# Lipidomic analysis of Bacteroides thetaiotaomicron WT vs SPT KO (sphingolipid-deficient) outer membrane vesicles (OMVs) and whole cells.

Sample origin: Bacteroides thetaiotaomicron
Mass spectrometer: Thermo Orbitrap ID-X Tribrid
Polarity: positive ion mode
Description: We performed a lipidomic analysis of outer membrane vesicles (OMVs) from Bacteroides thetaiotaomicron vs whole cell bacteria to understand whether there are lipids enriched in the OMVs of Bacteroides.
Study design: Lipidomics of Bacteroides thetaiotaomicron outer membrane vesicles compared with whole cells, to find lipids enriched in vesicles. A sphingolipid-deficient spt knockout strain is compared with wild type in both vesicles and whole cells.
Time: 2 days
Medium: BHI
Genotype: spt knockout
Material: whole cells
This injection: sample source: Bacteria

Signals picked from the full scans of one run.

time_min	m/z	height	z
4.54	458.348	2.7e7	1
4.54	502.374	1.5e7	1
4.54	441.321	4.5e6	1
4.54	482.369	2.2e6	1
4.54	485.347	5.3e5	1
4.54	526.395	1.9e6	1
4.54	570.421	1.5e6	1
4.54	614.448	1.1e6	1
4.55	658.474	6.4e5	1
4.55	702.500	3.2e5	1
4.56	312.326	2.2e6	1
4.58	440.277	3.8e5	1
4.66	688.521	2.8e5	1
4.67	644.495	4.3e5	1
4.67	389.215	3.4e5	1
4.67	600.468	6.1e5	1
4.68	512.416	9.4e5	1
4.68	556.442	7.1e5	1
4.68	380.337	4.2e5	1
4.69	424.364	1.5e6	1
4.69	468.390	1.3e6	1
4.70	677.372	4.0e5	1
4.73	428.337	4.5e5	1
4.73	384.311	3.9e5	1
4.73	457.400	2.3e6	1
4.73	363.311	5.3e5	1
4.73	319.284	3.7e5	1
4.73	472.363	2.9e5	1
4.74	407.337	3.0e5	1
4.76	456.332	2.7e5	1
4.78	412.306	2.7e5	1
4.81	452.358	7.4e6	1
4.81	408.332	1.1e6	1
4.81	496.385	6.8e6	1
4.81	253.128	2.8e5	1
4.82	358.368	6.5e6	1
4.82	540.411	4.8e6	1
4.82	584.437	3.2e6	1
4.82	628.463	2.2e6	1
4.82	672.490	1.2e6	1
4.82	716.516	5.8e5	1
4.87	454.293	6.6e5	1
4.90	280.263	4.0e5	1
4.90	302.245	4.0e5	1
4.91	314.342	3.1e5	1
4.92	515.319	5.4e5	1
4.94	420.332	4.6e5	1
4.94	746.563	3.0e5	1
4.95	702.537	4.6e5	1
4.96	658.510	7.0e5	1
4.97	570.458	1.4e6	1
4.97	614.484	1.1e6	1
4.97	526.432	2.2e6	1
4.98	438.379	4.5e6	1
4.98	482.405	4.1e6	1
4.98	394.353	1.4e6	1
4.98	377.326	8.7e5	1
4.98	421.353	3.7e5	1
5.01	510.356	5.9e5	1
5.03	322.272	4.3e5	1
5.03	300.290	4.2e5	1
5.07	278.245	2.7e5	1
5.08	256.263	1.2e6	1
5.10	422.348	8.0e5	1
5.11	466.374	7.6e6	1
5.11	510.400	5.0e6	1
5.11	730.532	2.8e5	1
5.11	554.426	3.0e6	1
5.11	598.453	1.9e6	1
5.11	642.479	1.1e6	1
5.11	686.505	5.9e5	1
5.15	510.355	1.3e7	1
5.15	532.337	1.5e6	1
5.21	329.194	4.7e5	-
5.24	654.332	4.6e6	1
5.24	637.306	3.2e6	1
5.24	659.287	2.7e6	1
5.24	695.359	5.0e5	1
5.25	353.266	1.5e6	1
5.25	672.526	2.7e5	1
5.26	628.500	4.0e5	1
5.27	457.329	3.4e5	1
5.27	540.447	1.2e6	1
5.27	584.473	7.3e5	1
5.28	496.421	2.1e6	1
5.28	304.261	1.0e6	1
5.29	452.395	2.2e6	1
5.29	282.279	1.8e6	1
5.29	408.368	7.6e5	1
5.29	391.342	3.5e5	1
5.37	353.303	5.6e5	1
5.55	228.196	8.4e5	1
5.55	362.303	2.9e5	1
5.55	266.173	2.7e5	1
5.55	408.309	1.9e6	1
5.55	250.178	3.9e5	1
5.55	424.283	2.6e5	1
5.63	295.194	2.7e5	1
5.64	363.182	2.9e5	1
5.65	492.324	2.1e6	1
5.65	533.351	8.0e5	1
5.65	497.279	7.9e5	1
5.65	419.235	6.4e5	1
5.65	591.404	3.1e5	1
5.66	475.297	7.4e6	1
5.69	408.309	9.7e5	1
5.69	228.196	6.0e5	1
5.69	250.178	3.8e5	1
5.69	362.303	3.0e5	1
5.72	284.295	2.7e5	1
5.89	310.310	5.9e5	1
5.89	332.292	3.3e5	1
5.90	381.298	3.2e6	1
5.90	341.305	2.5e5	1
6.09	413.266	3.1e6	1
6.09	391.284	1.3e6	1
6.22	461.255	3.4e5	1
6.33	427.282	3.0e5	1
6.42	312.326	2.6e5	1
6.46	637.469	2.8e5	2
6.48	615.456	2.8e5	2
6.49	593.442	3.1e5	2
6.53	546.488	9.1e5	1
6.53	568.470	3.6e5	1
6.53	549.416	2.5e5	2
6.56	338.342	2.2e7	1
6.56	360.324	9.4e6	1
6.56	675.677	1.4e6	1
6.56	697.659	1.0e6	1
6.56	321.315	1.0e6	1
6.56	778.633	1.5e6	1
6.61	622.444	1.8e7	1
6.61	644.426	1.1e6	1
6.68	293.175	5.3e5	1
6.69	443.304	7.1e5	-
6.69	477.369	3.7e5	-
6.72	441.298	1.7e7	1
6.72	419.316	1.6e7	1
6.72	859.606	7.8e6	1
6.72	457.272	8.2e5	1
6.72	854.651	6.1e5	1
6.73	275.164	4.1e5	1
6.88	594.413	9.2e5	1
6.91	433.331	1.7e6	1
6.91	873.622	4.2e5	1
6.92	455.313	2.6e6	1
6.95	481.425	8.1e5	1
6.95	741.455	4.6e5	1
6.95	758.482	4.6e5	1
7.01	666.434	3.4e5	1
7.04	652.455	4.1e5	1
7.12	340.357	4.1e5	1
7.18	608.429	3.1e6	1
7.20	503.302	1.1e6	1
7.21	469.329	6.4e5	1
7.21	447.347	4.3e5	1
7.22	366.373	3.3e5	1
7.24	495.441	2.6e6	1
7.24	772.498	1.6e6	1
7.24	755.471	1.6e6	1
7.24	777.453	5.7e5	1
7.24	793.418	5.3e5	1
7.30	680.450	7.4e5	1
7.34	666.471	6.0e5	1
7.43	622.444	1.4e7	1
7.43	644.426	1.1e6	1
7.43	481.425	5.7e5	1
7.43	728.379	4.5e5	1
7.43	666.408	3.6e5	1
7.43	706.397	3.4e5	1
7.44	660.392	4.1e5	1
7.46	493.387	5.4e5	1
7.49	551.428	3.5e5	1
7.51	509.457	4.3e6	1
7.51	786.513	2.9e6	1
7.51	769.487	2.7e6	1
7.51	875.421	3.4e5	1
7.51	813.451	2.7e5	1
7.52	807.434	9.2e5	1
7.52	791.469	9.1e5	1
7.54	613.479	1.2e6	1
7.55	553.390	4.0e5	1
7.55	531.408	3.2e5	1
7.58	694.466	1.0e6	1
7.67	526.447	5.6e5	1
7.69	517.317	3.8e5	1
7.71	636.460	3.3e7	1
7.71	658.442	3.2e6	1
7.71	495.441	1.3e6	1
7.71	680.424	8.8e5	1
7.71	674.407	8.1e5	1
7.71	1271.913	8.0e5	1
7.71	742.395	7.3e5	1
7.71	720.413	6.2e5	1
7.71	655.434	4.2e5	2
7.71	734.429	3.4e5	1
7.71	804.365	2.8e5	1
7.71	666.425	2.6e5	2
7.72	756.410	2.6e5	1
7.75	648.460	3.4e5	1
